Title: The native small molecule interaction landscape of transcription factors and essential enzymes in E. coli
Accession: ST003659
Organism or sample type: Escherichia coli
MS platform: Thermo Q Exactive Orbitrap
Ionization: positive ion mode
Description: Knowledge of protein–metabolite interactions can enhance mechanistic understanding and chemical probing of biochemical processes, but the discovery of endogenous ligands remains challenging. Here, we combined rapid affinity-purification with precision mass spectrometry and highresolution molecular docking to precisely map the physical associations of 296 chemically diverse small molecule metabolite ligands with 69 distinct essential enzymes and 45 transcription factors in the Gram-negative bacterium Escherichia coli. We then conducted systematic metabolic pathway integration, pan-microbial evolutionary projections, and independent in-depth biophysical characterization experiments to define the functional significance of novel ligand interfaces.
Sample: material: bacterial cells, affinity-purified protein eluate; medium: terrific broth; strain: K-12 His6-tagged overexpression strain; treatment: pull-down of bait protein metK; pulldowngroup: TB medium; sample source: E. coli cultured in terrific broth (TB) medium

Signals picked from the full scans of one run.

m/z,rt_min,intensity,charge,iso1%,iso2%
616.477,8.34,3.3e5,1,45,-
632.472,8.34,2.4e5,-,-,-
588.445,8.34,2.1e5,-,-,-
142.159,8.36,2.6e5,-,-,-
292.180,8.36,1.6e5,-,-,-
1148.755,8.38,2.3e6,1,65,27
1220.812,8.38,2.0e6,-,-,-
1264.840,8.38,1.5e6,-,-,-
1236.808,8.38,1.5e6,1,74,-
1265.865,8.38,1.2e6,1,70,-
1309.895,8.38,1.0e6,1,64,-
1280.833,8.38,9.0e5,1,73,-
1308.867,8.38,7.7e5,-,-,-
1397.947,8.38,6.0e5,-,-,-
1324.857,8.38,5.3e5,1,72,-
1441.972,8.38,3.8e5,-,-,-
472.401,8.38,3.0e5,-,-,-
1000.682,8.40,6.1e6,1,59,19
1044.708,8.40,6.0e6,1,56,16
956.656,8.40,5.9e6,1,57,16
912.630,8.40,4.6e6,1,58,19
1088.735,8.40,4.3e6,1,52,-
1132.761,8.40,3.8e6,1,49,-
1016.677,8.40,3.3e6,1,51,21
1060.703,8.40,2.9e6,1,63,27
1104.729,8.40,2.7e6,1,64,25
1176.787,8.40,2.6e6,-,-,-
972.651,8.40,2.6e6,1,65,21
868.604,8.40,2.6e6,1,54,16
928.625,8.40,2.2e6,1,42,14
1192.781,8.40,1.9e6,1,62,26
1221.837,8.40,1.4e6,1,76,27
884.599,8.40,1.2e6,1,43,-
824.578,8.40,1.1e6,-,-,-
1178.821,8.40,9.1e5,1,42,-
1353.917,8.40,6.0e5,1,92,-
1396.918,8.40,2.7e5,-,-,-
518.406,8.40,1.7e5,-,-,-
118.020,8.40,1.3e5,-,-,-
164.143,8.40,1.1e5,-,-,-
1133.788,8.42,1.0e6,1,81,25
1091.772,8.42,2.9e5,-,-,-
353.207,8.42,1.6e5,-,-,-
894.649,8.44,1.5e6,1,47,-
118.088,8.44,1.0e6,-,-,-
938.675,8.44,7.6e5,1,53,-
954.670,8.44,4.9e5,-,-,-
1102.749,8.44,4.7e5,-,-,-
1190.801,8.44,4.3e5,-,-,-
1146.775,8.44,4.0e5,-,-,-
146.154,8.44,1.9e5,-,-,-
910.644,8.46,8.2e5,1,45,-
1014.698,8.46,6.0e5,1,58,-
1058.723,8.46,5.4e5,-,-,-
970.672,8.46,5.1e5,1,57,-
942.641,8.46,3.1e5,-,-,-
806.597,8.48,5.0e6,1,63,10
850.623,8.48,3.1e6,1,40,8
822.592,8.48,2.9e6,1,49,12
866.618,8.48,1.6e6,1,46,-
986.666,8.48,5.4e5,-,-,-
926.645,8.48,4.6e5,1,52,-
1074.719,8.48,4.6e5,-,-,-
1030.693,8.48,4.0e5,1,95,-
792.581,8.48,3.7e5,-,-,-
1162.769,8.48,3.5e5,1,43,-
1191.829,8.48,2.8e5,-,-,-
1148.810,8.48,2.7e5,-,-,-
1119.749,8.48,1.7e5,-,-,-
762.571,8.50,7.7e6,1,48,15
778.566,8.50,4.7e6,1,41,16
748.555,8.50,5.8e5,-,-,-
727.459,8.50,2.5e5,-,-,-
718.545,8.52,9.2e6,1,47,12
734.539,8.52,6.1e6,1,37,11
704.529,8.52,5.4e5,1,50,-
683.433,8.52,3.8e5,-,-,-
118.097,8.52,2.7e5,-,-,-
674.519,8.54,1.1e7,1,40,10
690.513,8.54,5.7e6,1,44,9
660.503,8.54,9.9e5,1,33,-
639.406,8.54,5.2e5,-,-,-
630.492,8.56,8.0e6,1,43,8
646.487,8.56,5.5e6,1,37,7
616.477,8.56,1.2e6,-,-,-
298.346,8.56,6.5e5,-,-,-
532.421,8.56,2.4e5,-,-,-
586.466,8.58,2.9e6,1,37,-
602.461,8.58,2.7e6,1,44,-
558.435,8.58,1.5e6,-,-,-
235.140,8.58,1.1e6,-,-,-
572.451,8.58,9.1e5,-,-,-
611.354,8.58,6.5e5,-,-,-
551.354,8.58,5.6e5,-,-,-
567.328,8.58,4.8e5,-,-,-
514.409,8.58,4.3e5,-,-,-
199.216,8.58,2.3e5,-,-,-
118.165,8.58,2.2e5,-,-,-
503.399,8.60,6.1e5,-,-,-
542.440,8.60,2.6e5,-,-,-
301.214,8.62,9.6e5,-,-,-
223.254,8.64,6.5e5,-,-,-
776.585,8.65,5.2e5,-,-,-
820.612,8.65,3.3e5,-,-,-
733.563,8.65,2.5e5,-,-,-
118.157,8.69,1.9e6,-,-,-
285.289,8.69,1.3e6,-,-,-
235.334,8.69,1.3e6,-,-,-
317.209,8.69,7.4e5,-,-,-
118.259,8.69,3.6e5,-,-,-
405.277,8.69,3.2e5,-,-,-
121.130,8.69,3.0e5,-,-,-
118.091,8.71,9.5e5,-,-,-
732.560,8.71,5.8e5,-,-,-
688.534,8.71,4.2e5,1,70,-
792.581,8.71,3.7e5,-,-,-
118.020,8.71,3.4e5,-,-,-
660.504,8.71,2.6e5,-,-,-
118.151,8.73,3.5e5,-,-,-
791.625,8.73,2.8e5,-,-,-
118.158,8.75,1.1e6,-,-,-
748.554,8.75,3.8e5,-,-,-
269.185,8.77,5.6e5,-,-,-
807.621,8.77,3.5e5,-,-,-
924.734,8.79,2.9e5,-,-,-
240.222,8.83,1.5e5,-,-,-
118.155,8.85,1.4e6,-,-,-
504.391,8.85,2.7e5,-,-,-
738.424,8.87,8.0e6,1,44,14
754.419,8.87,6.1e6,1,39,-
235.331,8.87,1.0e6,-,-,-
118.091,8.87,4.3e5,-,-,-
249.253,8.87,2.8e5,-,-,-
240.222,8.87,2.2e5,-,-,-
118.088,8.89,2.0e6,-,-,-
235.141,8.89,1.3e6,-,-,-
156.078,8.89,5.7e5,-,-,-
333.204,8.89,4.2e5,-,-,-
166.086,8.89,3.0e5,-,-,-
518.311,8.89,2.1e5,-,-,-
532.421,8.91,2.8e5,-,-,-
194.117,8.93,3.5e5,-,-,-
222.148,8.93,2.5e5,-,-,-
118.162,8.94,2.4e5,-,-,-
155.154,8.94,2.3e5,-,-,-
152.070,8.96,1.0e6,-,-,-
487.392,8.96,3.4e5,-,-,-
924.734,8.96,2.8e5,-,-,-
121.130,8.98,2.2e5,-,-,-
118.088,9.00,1.9e6,-,-,-
173.165,9.06,2.3e5,-,-,-
471.397,9.08,3.7e5,-,-,-
278.251,9.10,3.6e5,-,-,-
405.277,9.10,3.3e5,-,-,-
118.020,9.10,3.1e5,-,-,-
333.204,9.10,1.8e5,-,-,-
487.405,9.12,2.5e5,-,-,-
249.253,9.16,2.8e5,-,-,-
503.387,9.18,5.7e5,-,-,-
166.086,9.18,2.7e5,-,-,-
632.527,9.18,2.6e5,-,-,-
118.157,9.20,1.9e6,-,-,-
156.078,9.20,1.6e6,-,-,-
118.089,9.20,1.4e6,-,-,-
140.104,9.20,1.3e6,-,-,-
503.399,9.20,5.1e5,-,-,-
752.544,9.21,2.6e5,-,-,-
502.413,9.21,2.4e5,-,-,-
258.217,9.23,3.7e5,-,-,-
241.231,9.23,3.1e5,-,-,-
1377.094,9.23,2.1e5,-,-,-
117.987,9.39,2.1e5,-,-,-
118.157,9.43,1.8e6,-,-,-
128.143,9.43,3.9e5,-,-,-
117.986,9.43,3.7e5,-,-,-
118.151,9.43,3.2e5,-,-,-
487.392,9.43,3.1e5,-,-,-
518.311,9.43,2.2e5,-,-,-
502.413,9.60,2.0e5,-,-,-
118.088,9.72,1.8e6,-,-,-
518.310,9.72,3.0e5,-,-,-
222.148,9.72,2.2e5,-,-,-
313.320,9.77,1.4e6,-,-,-
501.406,9.85,6.8e5,-,-,-
118.093,9.89,2.8e5,-,-,-
118.020,9.89,2.6e5,-,-,-
235.139,9.91,8.1e5,-,-,-
